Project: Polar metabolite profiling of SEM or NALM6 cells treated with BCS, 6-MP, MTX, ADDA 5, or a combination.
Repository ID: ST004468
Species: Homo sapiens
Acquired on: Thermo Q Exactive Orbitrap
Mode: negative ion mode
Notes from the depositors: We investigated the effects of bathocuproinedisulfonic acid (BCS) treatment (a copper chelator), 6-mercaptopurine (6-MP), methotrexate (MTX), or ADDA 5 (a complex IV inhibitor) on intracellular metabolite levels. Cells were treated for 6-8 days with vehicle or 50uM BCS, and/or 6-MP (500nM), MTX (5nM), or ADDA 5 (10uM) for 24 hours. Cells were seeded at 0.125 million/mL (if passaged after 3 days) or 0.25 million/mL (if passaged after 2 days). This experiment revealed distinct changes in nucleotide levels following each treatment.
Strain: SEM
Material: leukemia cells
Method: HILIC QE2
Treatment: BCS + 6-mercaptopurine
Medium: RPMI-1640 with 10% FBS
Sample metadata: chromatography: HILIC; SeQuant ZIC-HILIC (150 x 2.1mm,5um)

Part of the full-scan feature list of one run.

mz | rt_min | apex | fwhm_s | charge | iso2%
390.068 | 12.78 | 4.4e5 | 12 | - | -
140.037 | 12.78 | 2.8e5 | 15 | - | -
360.058 | 12.78 | 2.7e5 | 15 | - | -
330.047 | 12.78 | 2.6e5 | 13 | - | -
291.036 | 12.78 | 2.6e5 | 16 | - | -
167.990 | 12.78 | 2.5e5 | 16 | - | -
126.987 | 12.78 | 1.9e5 | 15 | - | -
188.512 | 12.78 | 1.8e5 | 10 | - | -
219.052 | 12.78 | 1.8e5 | 24 | - | -
151.995 | 12.81 | 2.1e6 | 18 | 1 | 28
96.960 | 12.81 | 1.3e6 | 6 | - | -
135.988 | 12.81 | 9.5e5 | 18 | - | -
219.969 | 12.81 | 6.0e5 | 18 | - | -
418.963 | 12.81 | 3.4e5 | 11 | 1 | 7
199.009 | 12.81 | 1.9e5 | 72 | - | -
96.004 | 12.81 | 1.8e5 | 20 | - | -
138.987 | 12.83 | 6.6e5 | 17 | - | -
339.057 | 12.83 | 4.5e5 | 14 | 1 | -
154.048 | 12.83 | 3.8e5 | 15 | - | -
139.995 | 12.83 | 3.5e5 | 16 | - | -
125.008 | 12.83 | 3.2e5 | 15 | - | -
458.903 | 12.83 | 2.4e5 | 25 | - | -
124.988 | 12.83 | 1.9e5 | 12 | - | -
319.031 | 12.85 | 7.3e5 | 17 | 1 | 8
462.061 | 12.86 | 2.6e5 | 12 | 1 | 20
251.041 | 12.86 | 2.4e5 | 15 | - | -
233.031 | 12.86 | 2.0e5 | 11 | - | -
177.041 | 12.86 | 1.9e5 | 12 | - | -
307.031 | 12.86 | 1.7e5 | 18 | - | -
372.058 | 12.88 | 1.7e5 | 12 | - | -
226.019 | 12.88 | 3.3e5 | 37 | 1 | -
199.171 | 12.88 | 1.7e5 | 342 | - | -
267.072 | 12.90 | 2.4e5 | 17 | - | -
461.058 | 12.91 | 1.2e6 | 15 | - | -
169.993 | 12.91 | 1.1e6 | 42 | - | -
287.041 | 12.91 | 3.1e5 | 17 | - | -
236.998 | 12.91 | 2.9e5 | 29 | - | -
259.046 | 12.91 | 2.6e5 | 19 | 1 | -
349.042 | 12.95 | 3.0e5 | 14 | 1 | -
153.992 | 12.96 | 2.4e5 | 6 | - | -
154.050 | 12.96 | 1.9e5 | 8 | - | -
304.031 | 12.98 | 2.0e5 | 14 | - | -
197.998 | 13.06 | 2.3e5 | 8 | - | -
516.966 | 13.06 | 1.7e5 | 24 | 1 | -
236.933 | 13.08 | 1.8e5 | 26 | - | -
427.054 | 13.10 | 3.0e5 | 18 | 1 | -
129.021 | 13.11 | 9.5e5 | 14 | - | -
138.966 | 13.11 | 4.0e5 | 26 | - | -
256.955 | 13.13 | 7.5e5 | 22 | - | -
221.031 | 13.13 | 2.3e5 | 14 | - | -
337.042 | 13.16 | 1.4e6 | 13 | 1 | 3
87.009 | 13.16 | 7.1e5 | 168 | - | -
278.980 | 13.16 | 1.8e5 | 17 | - | -
117.021 | 13.18 | 2.5e5 | 8 | - | -
80.965 | 13.21 | 6.9e5 | 292 | - | -
172.026 | 13.21 | 5.8e5 | 45 | - | -
388.945 | 13.21 | 2.3e5 | 37 | 1 | -
543.952 | 13.23 | 6.3e5 | 18 | 1 | -
521.984 | 13.23 | 1.2e6 | 16 | 1 | 4
271.473 | 13.26 | 2.4e5 | 14 | - | -
579.028 | 13.26 | 1.7e5 | 12 | 1 | -
141.021 | 13.28 | 8.4e5 | 18 | 1 | -
312.036 | 13.31 | 4.9e5 | 17 | 1 | -
117.021 | 13.31 | 2.4e5 | 9 | - | -
129.021 | 13.34 | 8.7e5 | 9 | - | -
219.015 | 13.36 | 7.6e5 | 15 | 1 | -
379.012 | 13.39 | 8.6e5 | 13 | 1 | 5
345.058 | 13.39 | 7.6e5 | 13 | 1 | -
349.042 | 13.41 | 3.0e5 | 18 | 1 | -
289.020 | 13.41 | 1.8e5 | 20 | - | -
94.981 | 13.46 | 2.5e6 | 96 | - | -
159.031 | 13.49 | 1.8e5 | 15 | - | -
245.031 | 13.49 | 1.7e5 | 15 | - | -
303.036 | 13.56 | 1.9e5 | 20 | - | -
205.000 | 13.59 | 2.0e5 | 14 | - | -
229.959 | 13.62 | 1.8e5 | 25 | - | -
337.042 | 13.67 | 9.9e5 | 27 | 1 | 3
259.010 | 13.67 | 1.9e5 | 16 | 1 | -
145.016 | 13.80 | 1.0e6 | 151 | 1 | -
138.021 | 13.80 | 7.4e5 | 127 | - | -
394.063 | 13.82 | 3.2e5 | 17 | 1 | -
173.010 | 13.92 | 3.2e5 | 44 | - | -
373.042 | 13.97 | 3.4e5 | 14 | - | -
319.031 | 13.97 | 3.7e5 | 18 | 1 | 2
418.030 | 13.97 | 2.4e5 | 11 | - | -
345.058 | 13.99 | 6.4e5 | 14 | 1 | -
240.052 | 14.00 | 1.1e6 | 12 | 1 | -
110.026 | 14.00 | 4.9e5 | 18 | - | -
342.045 | 14.02 | 7.9e5 | 13 | 1 | -
216.052 | 14.03 | 2.7e5 | 12 | - | -
364.027 | 14.03 | 1.9e5 | 13 | - | -
159.529 | 14.03 | 1.9e5 | 11 | - | -
335.062 | 14.07 | 6.3e5 | 18 | 1 | -
165.021 | 14.08 | 2.0e5 | 259 | - | -
273.062 | 14.10 | 4.5e5 | 17 | 1 | -
217.036 | 14.10 | 1.9e5 | 28 | - | -
275.041 | 14.15 | 2.4e5 | 20 | - | -
336.058 | 14.49 | 1.7e5 | 15 | 1 | -
347.026 | 14.56 | 1.1e6 | 18 | 1 | 3
178.061 | 14.69 | 3.6e5 | 26 | - | -
131.084 | 14.72 | 1.3e6 | 24 | - | -
195.087 | 14.72 | 3.7e5 | 27 | - | -
188.021 | 14.74 | 1.7e5 | 78 | - | -
183.114 | 14.77 | 1.1e6 | 23 | - | -
138.095 | 14.77 | 4.1e5 | 23 | - | -
174.109 | 14.77 | 2.0e5 | 26 | - | -
116.930 | 14.89 | 6.3e5 | 59 | - | -
194.907 | 14.92 | 3.4e5 | 68 | - | -
519.050 | 14.96 | 2.4e5 | 18 | 1 | 9
254.982 | 15.07 | 3.0e5 | 15 | 1 | -
229.977 | 15.14 | 2.4e5 | 124 | - | -
214.000 | 15.15 | 9.1e5 | 158 | - | -
170.011 | 15.15 | 5.0e5 | 153 | - | -
185.988 | 15.15 | 2.1e5 | 127 | - | -
94.981 | 15.28 | 2.2e6 | 6 | - | -
141.021 | 15.51 | 1.7e5 | 20 | - | -
118.943 | 15.69 | 2.9e5 | 155 | - | -
94.981 | 15.72 | 2.3e6 | 26 | - | -
378.988 | 15.79 | 6.4e5 | 18 | 1 | 5
426.955 | 15.84 | 2.2e5 | 12 | - | -
322.981 | 15.85 | 2.0e5 | 21 | - | -
413.959 | 15.87 | 1.9e5 | 20 | 1 | -
432.943 | 15.90 | 2.3e5 | 19 | - | -
366.971 | 15.90 | 2.2e5 | 25 | 1 | -
168.985 | 15.90 | 1.7e5 | 22 | - | -
96.960 | 15.95 | 4.4e5 | 143 | - | -
138.021 | 16.00 | 5.9e5 | 43 | - | -
129.021 | 16.03 | 5.9e5 | 20 | - | -
335.008 | 16.18 | 2.0e5 | 23 | 1 | -
141.003 | 16.18 | 1.9e5 | 19 | - | -
94.981 | 16.21 | 2.1e6 | 17 | - | -
145.016 | 16.44 | 5.1e5 | 42 | - | -
166.056 | 16.44 | 1.7e5 | 336 | - | -
138.021 | 16.52 | 5.0e5 | 12 | - | -
363.978 | 16.62 | 7.2e5 | 19 | 1 | 1
138.021 | 16.75 | 5.2e5 | 98 | - | -
127.005 | 16.75 | 2.3e5 | 31 | - | -
94.981 | 16.83 | 2.1e6 | 67 | - | -
145.016 | 16.85 | 4.9e5 | 70 | - | -
129.021 | 16.98 | 4.9e5 | 14 | - | -
118.944 | 17.04 | 2.9e5 | 147 | - | -
127.005 | 17.27 | 2.1e5 | 6 | - | -
154.949 | 17.29 | 1.8e5 | 227 | - | -
172.959 | 17.42 | 2.6e5 | 224 | - | -
127.005 | 17.48 | 2.2e5 | 12 | - | -
128.037 | 17.50 | 3.8e5 | 19 | - | -
293.176 | 17.58 | 1.8e5 | 377 | - | -
128.037 | 17.76 | 3.6e5 | 16 | - | -
158.936 | 17.84 | 1.6e5 | 197 | - | -
129.021 | 17.89 | 4.4e5 | 9 | - | -
180.959 | 18.02 | 1.8e5 | 168 | - | -
145.016 | 18.07 | 3.6e5 | 6 | - | -
94.993 | 18.07 | 1.9e5 | 180 | - | -
127.005 | 18.23 | 2.2e5 | 18 | - | -
246.930 | 18.23 | 1.6e5 | 68 | 1 | -
80.012 | 18.41 | 6.3e5 | 6 | - | -
145.985 | 18.41 | 3.9e5 | 5 | - | -
99.009 | 18.46 | 2.6e5 | 50 | - | -
895.372 | 18.46 | 2.5e5 | 12 | - | -
156.014 | 18.46 | 1.8e5 | 443 | - | -
127.005 | 18.50 | 2.2e5 | 23 | - | -
365.993 | 18.53 | 2.1e5 | 19 | 1 | -
228.842 | 18.53 | 1.8e5 | 4 | - | -
140.979 | 18.55 | 2.0e6 | 10 | - | -
162.953 | 18.55 | 5.5e5 | 9 | - | -
229.025 | 18.55 | 2.5e5 | 6 | - | -
268.939 | 18.58 | 2.2e5 | 4 | - | -
122.974 | 18.58 | 2.2e5 | 12 | - | -
188.949 | 18.58 | 2.1e5 | 6 | - | -
759.763 | 18.60 | 1.9e5 | 9 | 1 | -
162.954 | 18.63 | 8.2e5 | 12 | - | -
122.964 | 18.63 | 2.7e5 | 10 | - | -
335.398 | 18.63 | 2.3e5 | 22 | - | -
268.938 | 18.63 | 2.3e5 | 5 | - | -
103.413 | 18.63 | 2.0e5 | 14 | - | -
526.828 | 18.65 | 1.4e6 | 22 | - | -
296.919 | 18.65 | 6.9e5 | 30 | - | -
825.230 | 18.65 | 5.5e5 | 19 | - | -
732.094 | 18.65 | 5.1e5 | 30 | - | -
163.015 | 18.65 | 3.7e5 | 19 | - | -
394.852 | 18.65 | 2.9e5 | 26 | - | -
460.823 | 18.65 | 2.0e5 | 19 | - | -
628.830 | 18.65 | 2.0e5 | 23 | - | -
458.827 | 18.67 | 5.4e5 | 26 | - | -
400.846 | 18.67 | 3.3e5 | 26 | - | -
230.948 | 18.67 | 1.8e5 | 7 | - | -
402.872 | 18.67 | 1.6e6 | 26 | - | -
336.900 | 18.67 | 1.6e6 | 29 | - | -
296.908 | 18.67 | 1.1e6 | 28 | - | -
269.928 | 18.67 | 1.0e6 | 31 | - | -
343.897 | 18.67 | 9.2e5 | 26 | - | -
666.282 | 18.67 | 8.7e5 | 23 | - | -
686.280 | 18.67 | 6.8e5 | 20 | 1 | -
826.733 | 18.67 | 5.9e5 | 23 | - | -
190.944 | 18.67 | 5.2e5 | 29 | - | -
220.919 | 18.67 | 5.1e5 | 23 | - | -
288.888 | 18.67 | 3.9e5 | 29 | - | -
140.935 | 18.67 | 2.3e5 | 23 | - | -
971.691 | 18.67 | 2.2e5 | 9 | - | -
162.949 | 18.67 | 1.9e5 | 12 | - | -
347.864 | 18.67 | 1.8e5 | 7 | - | -
293.920 | 18.67 | 1.8e5 | 7 | - | -
362.891 | 18.69 | 6.9e5 | 24 | - | -
692.785 | 18.69 | 3.2e5 | 23 | - | -
440.829 | 18.69 | 1.8e5 | 28 | - | -
312.914 | 18.70 | 2.3e6 | 30 | - | -
246.898 | 18.70 | 1.4e6 | 25 | - | -
286.890 | 18.70 | 1.3e6 | 28 | - | -
352.863 | 18.70 | 9.8e5 | 28 | - | -
270.929 | 18.70 | 6.8e5 | 29 | - | -
228.942 | 18.70 | 6.2e5 | 25 | - | -
248.895 | 18.70 | 4.7e5 | 26 | - | -
739.762 | 18.70 | 4.4e5 | 25 | - | -
878.213 | 18.70 | 3.5e5 | 16 | - | -
489.853 | 18.70 | 2.9e5 | 19 | - | -
527.830 | 18.70 | 2.4e5 | 7 | - | -
402.372 | 18.70 | 2.2e5 | 10 | - | -
70.313 | 18.70 | 2.0e5 | 9 | - | -
648.120 | 18.70 | 1.9e5 | 16 | - | -
161.977 | 18.70 | 1.8e5 | 12 | - | -
228.951 | 18.70 | 1.8e5 | 5 | - | -
83.726 | 18.70 | 1.8e5 | 29 | - | -
547.828 | 18.72 | 8.6e5 | 23 | - | -
368.384 | 18.72 | 2.2e6 | 23 | 2 | -
376.907 | 18.72 | 2.0e6 | 28 | - | -
441.864 | 18.72 | 1.7e6 | 27 | - | -
309.951 | 18.72 | 1.3e6 | 25 | - | -
480.853 | 18.72 | 1.3e6 | 23 | - | -
180.927 | 18.72 | 1.1e6 | 35 | - | -
442.865 | 18.72 | 9.1e5 | 26 | - | -
392.855 | 18.72 | 8.7e5 | 26 | - | -
190.956 | 18.72 | 8.5e5 | 33 | - | -
802.740 | 18.72 | 7.3e5 | 26 | - | -
91.639 | 18.72 | 6.0e5 | 25 | - | -
838.061 | 18.72 | 5.7e5 | 19 | - | -
354.859 | 18.72 | 4.5e5 | 16 | - | -
580.313 | 18.72 | 4.3e5 | 20 | 2 | -
268.939 | 18.72 | 2.7e5 | 6 | - | -
440.893 | 18.72 | 2.6e5 | 25 | - | -
898.710 | 18.72 | 2.4e5 | 10 | - | -
400.656 | 18.72 | 2.2e5 | 15 | - | -
73.978 | 18.72 | 2.0e5 | 10 | - | -
246.943 | 18.72 | 2.0e5 | 5 | - | -
222.916 | 18.72 | 1.8e5 | 9 | - | -
383.889 | 18.74 | 3.1e5 | 19 | - | -
140.979 | 18.75 | 2.8e6 | 16 | - | -
791.743 | 18.75 | 2.7e6 | 22 | - | -
310.935 | 18.75 | 2.5e6 | 29 | - | -
348.388 | 18.75 | 2.4e6 | 25 | 2 | -
206.951 | 18.75 | 2.3e6 | 35 | - | -
844.726 | 18.75 | 2.3e6 | 19 | 1 | -
96.988 | 18.75 | 2.1e6 | 39 | - | -
416.900 | 18.75 | 2.1e6 | 22 | - | -
401.370 | 18.75 | 2.1e6 | 23 | - | -
277.925 | 18.75 | 1.9e6 | 25 | - | -
613.802 | 18.75 | 1.7e6 | 25 | - | -
864.722 | 18.75 | 1.5e6 | 23 | - | -
482.871 | 18.75 | 1.5e6 | 22 | 1 | -
908.711 | 18.75 | 1.4e6 | 23 | - | -
970.687 | 18.75 | 1.2e6 | 22 | - | -
184.969 | 18.75 | 8.8e5 | 42 | - | -
237.933 | 18.75 | 8.5e5 | 25 | - | -
983.676 | 18.75 | 7.3e5 | 17 | - | -
739.261 | 18.75 | 6.6e5 | 20 | - | -
772.248 | 18.75 | 6.0e5 | 22 | 2 | -
244.963 | 18.75 | 5.7e5 | 23 | - | -
860.051 | 18.75 | 5.6e5 | 14 | - | -
754.086 | 18.75 | 5.6e5 | 20 | - | -
548.829 | 18.75 | 4.8e5 | 23 | - | -
895.372 | 18.75 | 4.5e5 | 12 | - | -
454.352 | 18.75 | 3.3e5 | 16 | - | -
79.865 | 18.75 | 3.2e5 | 6 | - | -
211.954 | 18.75 | 3.0e5 | 26 | - | -
498.819 | 18.75 | 2.9e5 | 23 | - | -
375.923 | 18.75 | 2.8e5 | 22 | - | -
420.864 | 18.75 | 2.8e5 | 26 | - | -
673.798 | 18.75 | 2.6e5 | 14 | - | -
732.428 | 18.75 | 2.1e5 | 7 | - | -
124.003 | 18.75 | 2.1e5 | 13 | - | -
403.877 | 18.75 | 1.9e5 | 7 | - | -
951.193 | 18.75 | 1.9e5 | 7 | - | -
574.821 | 18.75 | 1.7e5 | 12 | - | -
402.884 | 18.76 | 5.4e5 | 22 | - | -
555.827 | 18.76 | 1.9e5 | 25 | - | -
758.758 | 18.77 | 1.9e6 | 22 | 1 | 14
80.012 | 18.77 | 1.9e6 | 26 | - | -
897.708 | 18.77 | 1.5e6 | 22 | - | -
164.965 | 18.77 | 1.3e6 | 33 | - | -
203.987 | 18.77 | 1.1e6 | 35 | - | -
613.301 | 18.77 | 7.8e5 | 20 | - | -
522.863 | 18.77 | 7.8e5 | 18 | - | -
171.962 | 18.77 | 7.7e5 | 32 | - | -
334.917 | 18.77 | 5.4e5 | 28 | - | -
767.417 | 18.77 | 4.9e5 | 17 | - | -
845.228 | 18.77 | 4.9e5 | 23 | 2 | -
185.977 | 18.77 | 4.7e5 | 25 | - | -
898.209 | 18.77 | 4.4e5 | 17 | - | -
588.836 | 18.77 | 4.2e5 | 21 | - | -
449.861 | 18.77 | 4.2e5 | 21 | - | -
696.774 | 18.77 | 4.1e5 | 18 | - | -
124.973 | 18.77 | 3.9e5 | 36 | - | -
654.792 | 18.77 | 3.2e5 | 14 | - | -
225.969 | 18.77 | 2.7e5 | 20 | - | -
825.062 | 18.77 | 2.3e5 | 7 | - | -
726.780 | 18.77 | 2.0e5 | 17 | - | -
334.734 | 18.77 | 2.0e5 | 20 | - | -
633.297 | 18.79 | 7.3e5 | 21 | 1 | -
614.803 | 18.79 | 6.7e5 | 25 | - | -
508.835 | 18.79 | 6.7e5 | 26 | - | -
620.815 | 18.79 | 2.7e5 | 14 | - | -
230.936 | 18.79 | 1.9e6 | 30 | - | -
877.712 | 18.79 | 1.7e6 | 19 | - | -
269.958 | 18.79 | 1.6e6 | 32 | 1 | -
82.975 | 18.79 | 1.4e6 | 29 | - | -
189.944 | 18.79 | 1.0e6 | 33 | - | -
162.954 | 18.79 | 8.9e5 | 13 | - | -
295.405 | 18.79 | 8.9e5 | 23 | - | -
256.927 | 18.79 | 8.8e5 | 30 | - | -
789.407 | 18.79 | 5.6e5 | 22 | - | -
123.972 | 18.79 | 5.6e5 | 35 | - | -
683.443 | 18.79 | 5.4e5 | 13 | - | -
400.841 | 18.79 | 5.3e5 | 25 | - | -
294.886 | 18.79 | 5.1e5 | 20 | - | -
792.245 | 18.79 | 4.8e5 | 20 | 2 | -
334.913 | 18.79 | 4.4e5 | 24 | - | -
400.890 | 18.79 | 4.2e5 | 19 | - | -
315.402 | 18.79 | 3.3e5 | 21 | - | -
82.973 | 18.79 | 3.2e5 | 28 | - | -
243.979 | 18.79 | 3.0e5 | 3 | - | -
294.917 | 18.79 | 3.0e5 | 14 | - | -
103.414 | 18.79 | 2.9e5 | 19 | - | -
122.974 | 18.79 | 2.7e5 | 7 | - | -
567.832 | 18.79 | 2.6e5 | 13 | - | -
163.995 | 18.79 | 2.5e5 | 33 | - | -
156.956 | 18.79 | 2.4e5 | 23 | - | -
706.783 | 18.79 | 2.4e5 | 6 | - | -
481.887 | 18.79 | 2.3e5 | 11 | - | -
564.792 | 18.79 | 2.2e5 | 14 | - | -
91.638 | 18.79 | 2.2e5 | 25 | - | -
408.884 | 18.79 | 1.8e5 | 5 | - | -
100.219 | 18.79 | 1.8e5 | 26 | - | -
453.850 | 18.82 | 2.2e6 | 23 | 1 | -
144.977 | 18.82 | 1.0e6 | 32 | - | -
950.691 | 18.82 | 8.4e5 | 28 | - | -
560.317 | 18.82 | 8.1e5 | 18 | - | -
272.921 | 18.82 | 4.6e5 | 30 | - | -
468.855 | 18.82 | 4.2e5 | 22 | - | -
931.194 | 18.82 | 2.7e5 | 17 | - | -
387.879 | 18.82 | 2.4e5 | 7 | - | -
400.904 | 18.82 | 2.2e5 | 16 | - | -
984.177 | 18.82 | 2.0e5 | 7 | - | -
719.265 | 18.84 | 7.5e5 | 20 | - | -
228.923 | 18.84 | 6.9e5 | 30 | - | -
182.924 | 18.84 | 4.4e5 | 26 | - | -
163.017 | 18.84 | 4.4e5 | 17 | - | -
484.851 | 18.84 | 4.0e5 | 16 | - | -
228.947 | 18.84 | 3.7e5 | 26 | - | -
229.025 | 18.84 | 3.1e5 | 14 | - | -
527.330 | 18.84 | 2.6e5 | 8 | - | -
335.061 | 18.84 | 1.9e5 | 12 | - | -
401.084 | 18.84 | 1.9e5 | 19 | - | -
222.916 | 18.84 | 1.7e5 | 6 | - | -
124.003 | 18.84 | 1.7e5 | 16 | - | -
164.979 | 18.87 | 6.7e5 | 36 | - | -
162.969 | 18.87 | 6.7e5 | 17 | - | -
873.381 | 18.87 | 5.3e5 | 19 | - | -
99.006 | 18.87 | 2.7e5 | 25 | - | -
123.005 | 18.87 | 1.8e5 | 20 | - | -
315.902 | 18.87 | 1.7e5 | 15 | - | -
294.881 | 18.89 | 1.7e5 | 4 | - | -
167.962 | 18.89 | 1.6e5 | 26 | - | -
162.955 | 18.91 | 6.6e5 | 19 | - | -
134.974 | 18.91 | 2.2e5 | 36 | - | -
377.910 | 18.91 | 1.9e5 | 24 | - | -
294.886 | 18.94 | 2.8e5 | 7 | - | -
229.021 | 18.94 | 1.7e5 | 10 | - | -
122.964 | 18.99 | 2.2e5 | 9 | - | -
163.018 | 19.04 | 2.4e5 | 6 | - | -
944.026 | 19.04 | 1.9e5 | 10 | - | -
640.782 | 19.18 | 1.8e5 | 9 | - | -
779.734 | 19.18 | 1.8e5 | 7 | 1 | -
144.977 | 19.21 | 3.5e5 | 18 | - | -
746.746 | 19.21 | 2.4e5 | 9 | - | -
726.750 | 19.21 | 2.3e5 | 9 | - | -
620.786 | 19.21 | 2.2e5 | 9 | 1 | -
693.765 | 19.21 | 2.1e5 | 8 | - | -
799.730 | 19.21 | 1.9e5 | 7 | - | -
118.943 | 19.21 | 1.8e5 | 28 | - | -
832.715 | 19.21 | 1.7e5 | 7 | - | -
375.869 | 19.23 | 3.6e5 | 9 | 1 | -
673.770 | 19.23 | 2.3e5 | 7 | 1 | -
840.704 | 19.23 | 3.8e5 | 9 | - | -
946.669 | 19.23 | 2.6e5 | 7 | - | -
734.737 | 19.23 | 2.6e5 | 9 | - | -
628.773 | 19.25 | 3.8e5 | 8 | 1 | 9
355.873 | 19.25 | 3.5e5 | 9 | 1 | -
310.878 | 19.26 | 2.1e6 | 12 | - | -
350.871 | 19.26 | 1.5e6 | 11 | 1 | 5
456.835 | 19.26 | 7.8e5 | 11 | 1 | -
408.855 | 19.26 | 4.8e5 | 9 | - | -
